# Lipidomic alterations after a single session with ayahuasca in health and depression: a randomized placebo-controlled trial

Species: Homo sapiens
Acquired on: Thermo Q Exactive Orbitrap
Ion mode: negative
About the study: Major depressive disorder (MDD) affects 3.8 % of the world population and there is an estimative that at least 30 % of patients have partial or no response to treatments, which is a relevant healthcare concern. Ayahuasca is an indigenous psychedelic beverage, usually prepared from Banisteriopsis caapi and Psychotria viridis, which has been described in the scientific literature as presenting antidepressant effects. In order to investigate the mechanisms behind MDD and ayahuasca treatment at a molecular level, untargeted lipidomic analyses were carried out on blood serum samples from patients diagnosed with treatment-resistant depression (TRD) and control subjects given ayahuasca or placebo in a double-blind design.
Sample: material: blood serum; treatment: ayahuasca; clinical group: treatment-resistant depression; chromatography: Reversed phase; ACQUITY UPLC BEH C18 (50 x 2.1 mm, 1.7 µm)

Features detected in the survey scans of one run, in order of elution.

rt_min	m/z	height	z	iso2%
13.21	526.9876	2.6e5	-	-
13.21	156.9808	2.0e5	-	-
13.21	196.9515	1.7e5	-	-
13.23	390.0008	5.0e5	-	-
13.23	444.9847	4.9e5	-	-
13.23	306.0266	4.1e5	-	-
13.23	615.3238	3.8e5	-	-
13.23	159.9755	3.6e5	-	-
13.23	551.0324	3.4e5	-	-
13.23	496.9261	3.1e5	-	-
13.23	523.9455	2.8e5	-	-
13.23	401.1813	2.4e5	-	-
13.23	289.1656	2.2e5	-	-
13.23	257.0519	2.2e5	-	-
13.23	399.2024	2.1e5	-	-
13.23	449.0976	2.1e5	-	-
13.24	332.9203	4.7e5	-	-
13.24	359.9391	4.4e5	-	-
13.24	141.0119	4.2e5	-	-
13.24	171.0662	3.2e5	-	-
13.24	547.9896	3.1e5	-	-
13.24	334.9173	3.1e5	-	-
13.24	461.2391	2.8e5	-	-
13.24	319.0336	2.6e5	-	-
13.24	203.0092	2.6e5	-	-
13.24	150.0018	2.0e5	-	-
13.25	364.9786	3.1e5	-	-
13.25	416.9201	2.9e5	-	-
13.25	140.9721	2.9e5	-	-
13.25	203.0926	2.6e5	-	-
13.26	440.9645	4.9e5	-	-
13.26	414.9232	4.8e5	-	-
13.26	141.0215	4.6e5	-	-
13.26	198.9755	4.5e5	-	-
13.26	602.9743	4.3e5	-	-
13.26	385.1871	2.2e5	-	-
13.27	239.0536	4.9e5	-	-
13.27	155.1077	3.5e5	-	-
13.27	479.3223	3.4e5	-	-
13.27	242.0283	3.3e5	-	-
13.27	286.0031	2.8e5	-	-
13.27	742.5393	2.8e5	-	-
13.27	314.9277	2.6e5	-	-
13.27	385.0428	2.1e5	-	-
13.27	937.8965	2.0e5	-	-
13.27	519.2398	2.0e5	-	-
13.28	354.0135	4.1e5	-	-
13.28	315.0397	3.3e5	-	-
13.28	709.0213	2.9e5	-	-
13.28	522.9685	2.9e5	-	-
13.28	376.9539	2.7e5	-	-
13.28	358.9459	2.6e5	-	-
13.28	750.5448	2.3e5	-	-
13.28	375.2387	2.1e5	-	-
13.28	299.1134	1.8e5	-	-
13.28	275.1137	1.6e5	-	-
13.28	361.0422	1.6e5	-	-
13.30	146.0539	4.2e5	-	-
13.30	468.3084	4.1e5	-	-
13.30	402.9974	2.9e5	-	-
13.30	543.2841	2.9e5	-	-
13.30	401.9994	2.7e5	-	-
13.30	225.0379	2.4e5	-	-
13.30	297.1346	2.0e5	-	-
13.30	197.9630	1.9e5	-	-
13.30	376.1957	1.8e5	-	-
13.30	275.9649	1.5e5	-	-
13.31	373.0104	4.7e5	-	-
13.31	241.0565	2.3e5	-	-
13.31	561.3265	1.8e5	-	-
13.32	389.0764	3.6e5	-	-
13.32	303.0398	3.3e5	-	-
13.32	473.2764	3.0e5	-	-
13.32	276.9429	2.6e5	-	-
13.32	550.9209	2.4e5	-	-
13.32	303.1809	1.9e5	-	-
13.33	385.0019	3.9e5	-	-
13.33	169.0506	3.8e5	-	-
13.33	656.9671	3.5e5	-	-
13.33	498.9659	2.9e5	-	-
13.33	523.3306	2.8e5	-	-
13.33	443.0454	2.7e5	-	-
13.33	199.0611	2.6e5	-	-
13.33	418.9681	2.3e5	-	-
13.33	251.0535	2.2e5	-	-
13.33	260.9815	1.7e5	-	-
13.34	309.0317	4.1e5	-	-
13.34	580.9689	3.2e5	-	-
13.34	197.0821	2.8e5	-	-
13.34	378.0585	2.5e5	-	-
13.34	180.9400	2.0e5	-	-
13.34	159.1025	1.8e5	-	-
13.34	232.9788	1.6e5	-	-
13.36	492.9612	4.7e5	-	-
13.36	209.0043	4.1e5	-	-
13.36	613.0020	4.0e5	-	-
13.36	342.9490	3.9e5	-	-
13.36	541.3231	3.6e5	-	-
13.36	208.9346	3.5e5	-	-
13.36	129.9757	3.4e5	-	-
13.36	357.9679	2.6e5	-	-
13.36	260.9460	2.5e5	-	-
13.36	255.9488	2.3e5	-	-
13.36	386.9829	2.2e5	-	-
13.36	340.9869	2.1e5	-	-
13.36	141.0244	2.0e5	-	-
13.36	315.1811	1.7e5	-	-
13.36	116.9208	1.6e5	-	-
13.37	258.9842	4.7e5	-	-
13.37	483.0017	3.3e5	-	-
13.37	336.9517	3.0e5	-	-
13.37	546.0185	2.8e5	-	-
13.37	412.8957	2.3e5	-	-
13.37	623.9759	2.3e5	-	-
13.37	172.1422	2.2e5	-	-
13.37	222.9519	2.1e5	-	-
13.37	410.8876	2.1e5	-	-
13.37	287.9650	1.6e5	-	-
13.38	213.0770	3.9e5	-	-
13.38	424.9521	3.5e5	-	-
13.38	516.9348	3.3e5	-	-
13.38	188.9717	3.2e5	-	-
13.38	818.5908	3.2e5	-	-
13.38	437.0272	3.1e5	-	-
13.38	270.9747	2.9e5	-	-
13.38	418.9347	2.8e5	-	-
13.38	328.8847	2.1e5	-	-
13.38	433.0191	1.9e5	-	-
13.38	222.9764	1.6e5	-	-
13.39	178.9429	4.9e5	-	-
13.39	678.9572	2.9e5	-	-
13.39	256.9458	2.3e5	-	-
13.39	434.9811	2.0e5	-	-
13.39	299.1860	1.6e5	-	-
13.40	688.9881	4.5e5	-	-
13.40	336.9663	3.8e5	-	-
13.40	519.0308	3.3e5	-	-
13.40	785.0079	2.5e5	-	-
13.40	144.1109	1.8e5	-	-
13.42	672.9348	4.6e5	-	-
13.42	558.9875	4.4e5	-	-
13.42	462.9689	4.3e5	-	-
13.42	509.0044	4.2e5	-	-
13.42	510.9176	3.5e5	-	-
13.42	205.9619	3.1e5	-	-
13.42	189.0073	3.0e5	-	-
13.42	275.1500	2.8e5	-	-
13.42	217.0199	2.7e5	-	-
13.42	188.0103	1.9e5	-	-
13.43	754.9369	4.9e5	-	-
13.43	351.0159	3.9e5	-	-
13.43	510.9664	3.3e5	-	-
13.43	173.9574	2.5e5	-	-
13.43	740.9225	2.5e5	-	-
13.43	764.9748	2.4e5	-	-
13.43	516.9516	2.2e5	-	-
13.43	584.9914	2.1e5	-	-
13.44	427.0018	4.6e5	-	-
13.44	617.9592	4.1e5	-	-
13.44	610.9947	3.9e5	-	-
13.44	416.9740	3.5e5	-	-
13.44	367.9968	3.3e5	-	-
13.44	750.9091	3.0e5	-	-
13.44	700.9803	2.1e5	-	-
13.44	409.1630	1.9e5	-	-
13.45	554.9716	4.8e5	-	-
13.45	434.9478	4.4e5	-	-
13.45	502.9882	4.2e5	-	-
13.45	659.5494	3.9e5	-	-
13.45	732.9462	3.8e5	-	-
13.45	542.9913	3.4e5	-	-
13.45	535.9553	2.7e5	-	-
13.45	380.0052	2.7e5	-	-
13.45	227.1652	2.2e5	-	-
13.45	196.9514	2.0e5	-	-
13.45	658.9504	1.9e5	-	-
13.45	375.1661	1.9e5	-	-
13.46	221.9992	4.2e5	-	-
13.46	502.0279	3.7e5	-	-
13.46	206.9802	3.5e5	-	-
13.46	395.9823	3.5e5	-	-
13.46	601.0053	3.4e5	-	-
13.46	362.0152	3.3e5	-	-
13.46	832.9119	3.2e5	-	-
13.46	276.9311	3.0e5	-	-
13.46	590.9383	3.0e5	-	-
13.46	830.9209	2.8e5	-	-
13.46	198.1133	2.5e5	-	-
13.46	508.9373	2.4e5	-	-
13.46	413.2185	2.0e5	-	-
13.46	415.1976	2.0e5	-	-
13.48	552.9702	4.9e5	-	-
13.48	756.9957	4.7e5	-	-
13.48	854.9762	4.6e5	-	-
13.48	738.9602	4.5e5	-	-
13.48	814.9433	3.2e5	-	-
13.48	157.0354	3.1e5	-	-
13.48	361.9895	3.0e5	-	-
13.48	189.9795	3.0e5	-	-
13.48	331.1399	3.0e5	-	-
13.48	503.0246	2.9e5	-	-
13.48	763.0126	2.5e5	-	-
13.48	687.5724	2.1e5	-	-
13.48	666.9220	2.0e5	-	-
13.48	127.9964	1.6e5	-	-
13.49	748.9189	3.8e5	-	-
13.49	363.0075	3.8e5	-	-
13.49	194.9280	3.3e5	-	-
13.49	367.0290	2.8e5	-	-
13.49	451.2100	2.6e5	-	-
13.49	569.9506	2.5e5	-	-
13.49	224.0231	1.8e5	-	-
13.50	618.9772	4.2e5	-	-
13.50	219.9990	3.7e5	-	-
13.50	346.0007	3.3e5	-	-
13.50	301.0020	2.8e5	-	-
13.50	425.0400	2.7e5	-	-
13.50	636.9743	2.7e5	-	-
13.50	848.8782	1.4e5	-	-
13.51	202.9969	3.7e5	-	-
13.51	860.9928	2.4e5	-	-
13.51	423.1794	2.1e5	-	-
13.51	461.2395	2.1e5	-	-
13.51	465.3280	1.8e5	-	-
13.51	365.1371	1.8e5	-	-
13.51	572.9436	1.7e5	-	-
13.51	301.1290	1.6e5	-	-
13.53	234.9756	4.7e5	-	-
13.53	204.0263	4.4e5	-	-
13.53	536.9740	3.9e5	-	-
13.53	333.1555	2.6e5	-	-
13.53	429.2491	2.0e5	-	-
13.53	475.2548	1.7e5	-	-
13.54	216.9850	3.3e5	-	-
13.54	217.0203	2.9e5	-	-
13.54	379.9883	2.5e5	-	-
13.54	375.2022	2.5e5	-	-
13.54	473.2754	2.3e5	-	-
13.54	236.9714	1.6e5	-	-
13.54	433.2438	1.5e5	-	-
13.55	686.5685	3.9e5	-	-
13.55	489.2701	3.2e5	-	-
13.55	433.2074	2.8e5	-	-
13.55	217.0230	2.6e5	-	-
13.55	382.9819	2.0e5	-	-
13.55	327.1448	1.3e5	-	-
13.56	421.0507	2.7e5	-	-
13.56	359.2076	2.1e5	-	-
13.56	389.2181	1.8e5	-	-
13.56	461.2756	1.6e5	-	-
13.56	373.2230	1.2e5	-	-
13.56	139.0763	1.2e5	-	-
13.56	200.9506	9.5e4	-	-
13.57	403.1972	2.2e5	-	-
13.57	317.1966	2.2e5	-	-
13.57	393.1687	1.9e5	-	-
13.57	429.2130	1.9e5	-	-
13.57	327.1809	1.6e5	-	-
13.57	531.2808	1.6e5	-	-
13.59	459.2599	2.2e5	-	-
13.59	361.1867	1.9e5	-	-
13.59	375.2386	1.6e5	-	-
13.59	230.0279	1.4e5	-	-
13.59	200.1735	1.0e5	-	-
13.59	201.1018	9.3e4	-	-
13.60	125.8998	2.2e5	-	-
13.60	403.2702	2.0e5	-	-
13.60	409.1630	1.8e5	-	-
13.60	131.0712	1.6e5	-	-
13.60	417.2491	1.5e5	-	-
13.60	630.9577	1.4e5	-	-
13.60	128.0352	8.5e4	-	-
13.61	419.2288	2.0e5	-	-
13.62	264.9460	4.9e5	-	-
13.62	231.0871	4.2e5	-	-
13.62	141.0110	3.5e5	-	-
13.62	216.9855	3.0e5	-	-
13.62	536.2708	2.0e5	-	-
13.62	255.1237	1.7e5	-	-
13.62	531.3168	1.7e5	-	-
13.62	361.2229	1.3e5	-	-
13.62	345.2283	1.2e5	-	-
13.65	401.1812	2.0e5	-	-
13.65	141.0622	1.6e5	-	-
13.65	117.0557	1.6e5	-	-
13.66	217.0260	1.5e5	-	-
13.66	141.0919	1.2e5	-	-
13.66	712.9618	1.2e5	-	-
13.66	283.1550	1.1e5	-	-
13.66	383.9836	1.1e5	-	-
13.67	141.0113	3.3e5	-	-
13.67	785.0059	1.3e5	-	-
13.67	285.0332	1.2e5	-	-
13.68	216.9157	4.5e5	-	-
13.68	136.8630	3.2e5	-	-
13.68	127.8972	1.5e5	-	-
13.68	627.0177	1.4e5	-	-
13.68	438.9677	1.2e5	-	-
13.68	189.0071	9.9e4	-	-
13.70	125.9000	3.2e5	-	-
13.70	140.9731	1.8e5	-	-
13.70	227.0351	1.4e5	-	-
13.70	383.0140	1.0e5	-	-
13.70	428.9153	9.4e4	-	-
13.71	606.9856	1.5e5	-	-
13.72	216.9888	4.1e5	-	-
13.72	141.0122	2.5e5	-	-
13.72	197.1184	1.1e5	-	-
13.73	173.0817	2.4e5	-	-
13.73	174.0018	2.3e5	-	-
13.73	247.0135	2.3e5	-	-
13.73	171.0273	2.2e5	-	-
13.73	224.0230	1.1e5	-	-
13.73	325.2382	7.6e4	-	-
13.76	358.9342	3.6e5	-	-
13.76	352.9171	3.3e5	-	-
13.76	434.9198	3.0e5	-	-
13.76	516.9224	2.1e5	-	-
13.76	282.9480	1.9e5	-	-
13.76	226.1450	1.0e5	-	-
13.77	200.9450	5.0e5	-	-
13.77	178.9631	3.9e5	-	-
13.77	117.0193	3.3e5	-	-
13.77	147.9629	1.3e5	-	-
13.77	440.9372	1.0e5	-	-
13.78	197.9630	2.0e5	-	-
13.78	148.9700	2.0e5	-	-
13.78	178.9505	1.7e5	-	-
13.78	125.9000	1.6e5	-	-
13.78	213.1134	1.1e5	-	-
13.78	103.0400	8.5e4	-	-
13.80	260.8732	1.1e5	-	-
13.81	201.9969	8.8e4	-	-
13.81	225.7957	8.6e4	-	-
13.81	355.2852	8.2e4	-	-
13.81	345.1917	8.0e4	-	-
13.81	212.8345	7.4e4	-	-
13.83	329.2332	8.0e4	-	-
13.85	317.1240	8.2e4	-	-
13.93	245.0664	7.6e4	-	-
